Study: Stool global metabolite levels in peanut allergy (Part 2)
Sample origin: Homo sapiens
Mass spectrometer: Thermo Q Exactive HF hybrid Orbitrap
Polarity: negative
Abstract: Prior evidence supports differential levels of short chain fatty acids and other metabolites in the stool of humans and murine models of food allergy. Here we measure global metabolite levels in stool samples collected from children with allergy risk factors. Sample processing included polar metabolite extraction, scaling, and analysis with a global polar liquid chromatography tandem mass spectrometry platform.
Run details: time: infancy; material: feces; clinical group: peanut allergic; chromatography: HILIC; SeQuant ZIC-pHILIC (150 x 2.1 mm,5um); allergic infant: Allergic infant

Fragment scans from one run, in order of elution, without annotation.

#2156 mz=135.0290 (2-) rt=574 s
59.0128|8 71.0128|5 72.9922|11 75.0078|100 87.0077|5 89.0235|3 117.0185|10 135.0292|87

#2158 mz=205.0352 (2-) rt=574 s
72.9920|9 74.0237|20 75.0076|2 81.0336|6 85.0396|2 87.0554|8 99.0078|7 104.0344|7 113.0236|2 117.0186|2 125.0236|36 131.0454|100 143.0342|4 143.0457|6 161.0563|77 175.0721|6 205.0354|42

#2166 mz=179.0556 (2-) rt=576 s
57.0334|2 59.0128|16 69.0334|1 71.0128|3 72.9922|2 73.0285|31 75.0077|12 85.0285|3 87.0076|2 89.0232|1 99.0076|1 101.0234|1 119.0343|2 131.0342|10 133.0499|4 135.0442|1 143.0342|2 149.0450|6 161.0452|20 179.0558|100

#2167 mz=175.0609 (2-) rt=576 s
59.0126|2 74.0237|31 85.0649|26 87.0552|9 88.0387|5 97.0396|2 101.0710|15 113.0229|6 113.0595|23 113.0706|15 115.0391|64 131.0454|64 131.0696|5 145.0612|97 155.4412|2 157.0496|10 175.0601|100

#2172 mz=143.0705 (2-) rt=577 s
77.9481|1 83.3714|1 83.4960|1 96.2315|1 97.0648|3 107.8853|1 121.7923|1 125.0600|4 133.5250|1 141.0548|1 143.0707|100

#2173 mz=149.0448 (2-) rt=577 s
50.8522|3 58.9392|5 59.0128|45 64.4193|3 64.8929|3 67.8977|3 70.1167|3 71.0128|4 76.0838|3 77.9472|4 79.5619|4 85.0283|7 91.6186|4 107.8849|5 121.7919|4 131.0341|37 141.5909|4 149.0449|100 155.6327|3 167.8664|3

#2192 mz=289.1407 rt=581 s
60.9920|100 168.0662|21

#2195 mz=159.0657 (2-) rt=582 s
55.0177|2 57.0335|9 69.0335|5 72.9921|5 83.0492|3 85.0285|100 87.0441|2 97.0285|23 113.0601|4 129.0183|3 157.0507|2 159.0657|39

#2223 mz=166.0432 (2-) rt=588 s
58.0366|1 59.0128|4 60.0161|3 71.0126|1 72.0161|1 72.9918|2 73.9953|2 75.0077|30 76.0111|20 79.6397|1 79.9563|9 86.0314|1 88.0105|2 96.2231|1 102.0267|1 130.0217|6 133.2812|1 148.0326|15 166.0427|100

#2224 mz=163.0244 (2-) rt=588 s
59.0128|42 71.0126|6 83.0490|6 87.0441|2 103.0027|100 115.0386|4 119.0495|7 145.0501|10 163.0250|12

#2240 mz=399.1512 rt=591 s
50.9051|2 59.0126|12 61.8882|2 71.0126|16 73.0285|36 76.9475|4 80.8801|2 83.0129|15 83.9795|3 84.0117|3 84.1004|3 84.1057|3 97.0283|15 101.0234|56 107.8791|3 113.0232|2 115.0392|4 119.0342|2 143.0340|4 159.0655|26 161.0451|100 177.0396|3 219.0862|5 220.2326|3 279.1072|4 300.3218|5 364.7810|2 399.1504|5

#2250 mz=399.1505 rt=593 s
59.0125|12 71.0128|18 73.0284|35 77.9395|4 83.0127|19 97.0286|16 101.0235|49 115.0382|4 143.0338|8 159.0659|19 161.0450|100 180.9995|2 219.0872|3 279.1064|4 300.3249|8 316.3831|2 399.1472|4

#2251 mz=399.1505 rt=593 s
59.0127|11 71.0129|14 73.0284|41 83.0128|13 88.0743|2 97.0286|17 101.0234|62 115.0389|6 119.0341|2 143.0343|8 159.0655|25 161.0450|100 219.0867|3 237.0985|2 279.1089|5 399.1504|7

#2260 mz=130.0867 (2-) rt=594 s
61.7779|1 73.0317|1 76.3688|2 76.3957|1 77.7794|1 79.8292|1 83.4260|1 87.3500|1 96.1695|1 107.8663|1 121.7747|2 130.0866|100 133.5346|1

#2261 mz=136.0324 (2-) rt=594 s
51.0705|2 54.5279|2 54.7276|2 59.0125|5 60.0158|3 72.0162|3 72.9919|10 73.9950|10 75.0078|68 76.0111|66 76.4795|2 79.9221|3 80.4405|3 83.2060|3 83.5398|2 83.6368|2 90.0264|5 92.5710|3 102.6295|2 121.7756|3 133.4265|4 136.0327|100

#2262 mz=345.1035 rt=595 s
59.0126|3 75.0077|12 145.0971|3 165.0399|100 167.0440|4 179.0557|6 300.3293|4

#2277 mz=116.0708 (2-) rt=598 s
52.5988|1 56.7769|1 62.3838|1 67.9267|2 70.2084|1 70.7654|1 70.7845|1 73.6011|1 73.7635|1 73.9290|1 73.9332|1 77.0519|2 77.0569|2 77.0623|2 77.0733|2 77.1258|2 77.1825|2 77.1951|2 80.6508|2 86.3631|1 88.2637|1 97.1369|1 112.9332|1 116.0708|100 133.4049|2

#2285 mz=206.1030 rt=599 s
60.9920|100 85.0285|10 114.0544|5 144.1024|8

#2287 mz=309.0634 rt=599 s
61.0093|3 75.0078|3 76.9058|1 77.9457|1 85.0090|2 85.0285|1 99.0075|3 101.0042|4 133.1322|1 135.0293|4 161.0256|4 173.0257|2 191.0370|4 220.0791|1 309.0641|100

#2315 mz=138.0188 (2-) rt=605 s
66.0339|9 94.0289|100 138.0189|26

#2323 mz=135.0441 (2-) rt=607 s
59.0128|13 71.0128|6 72.9921|12 75.0078|100 89.0235|10 117.0190|3 135.0438|56

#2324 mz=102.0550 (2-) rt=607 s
56.0993|1 58.9383|1 75.9994|1 76.3145|1 77.8156|1 83.1883|1 86.3655|2 102.0551|100 107.8774|1

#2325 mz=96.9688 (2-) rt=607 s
54.1263|5 60.9920|52 69.0336|5 73.0467|7 73.0512|5 76.1414|5 76.1478|6 76.1549|7 76.2252|6 76.2463|6 76.9686|26 78.9657|100 79.5587|7 79.6765|6 83.1861|5 83.2123|5 83.2180|6 83.3089|7 83.3139|8 83.3381|6 83.3437|8 86.3617|6 87.0950|5

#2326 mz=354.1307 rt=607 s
82.0290|7 102.0551|15 127.0504|4 128.0345|98 146.0451|15 179.0454|4 181.0982|4 199.1091|2 207.0772|3 225.0878|17 239.0680|4 310.1426|5 336.1233|3 354.1320|100

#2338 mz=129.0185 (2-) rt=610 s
52.7989|4 54.1321|5 57.0331|5 57.2871|4 58.9394|5 67.0177|9 70.7025|4 73.1278|5 76.5341|4 79.7980|5 83.3277|4 83.3755|4 83.4335|5 83.4635|5 83.6516|5 83.6569|5 83.8360|4 85.0285|100 87.3872|4 96.2458|5 129.0176|18 131.4285|4

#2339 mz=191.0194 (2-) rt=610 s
54.1286|2 55.0176|9 57.0335|28 59.0125|11 67.0176|8 71.0128|29 72.9919|23 73.0285|27 83.0489|2 85.0285|95 87.0075|7 89.0232|7 93.0333|9 99.0079|60 99.0439|2 101.0229|7 111.0074|8 111.0441|24 117.0186|26 129.0185|100 131.0457|3 133.2647|2 147.0288|8 155.0348|2 161.0562|4 173.0450|30 191.0196|81

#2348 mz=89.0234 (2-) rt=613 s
54.8021|1 57.8275|1 59.0127|19 59.0900|1 66.3096|1 69.7736|1 70.6985|1 71.0127|9 72.9680|1 72.9921|2 76.3001|1 79.7311|1 83.3736|1 86.9573|1 87.0076|2 89.0234|100 96.0312|2 106.0305|1 107.8827|1

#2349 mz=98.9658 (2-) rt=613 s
54.1273|19 58.9368|20 60.9918|100 63.8975|18 70.6998|17 75.9608|17 76.0443|24 77.9425|23 79.4310|16 79.4713|21 83.0487|18 83.3013|19 83.3283|18 86.3640|24 87.2033|17 96.2280|25 107.8828|19

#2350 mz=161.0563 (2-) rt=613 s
59.0126|4 71.0126|4 74.0237|29 85.0284|6 87.0554|12 131.0453|100 161.0569|25

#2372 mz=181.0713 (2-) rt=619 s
55.0179|1 59.0128|25 71.0128|28 73.0285|9 73.6859|1 73.7596|1 76.9229|1 77.0013|1 77.0119|1 80.3777|1 83.0128|1 84.0710|1 84.1603|1 84.1657|1 85.0286|5 89.0235|18 97.0285|2 101.0234|26 113.0235|3 115.0392|2 119.0345|5 131.0345|2 133.2303|1 137.0601|3 149.0449|1 155.4118|1 163.0614|7 181.0716|100
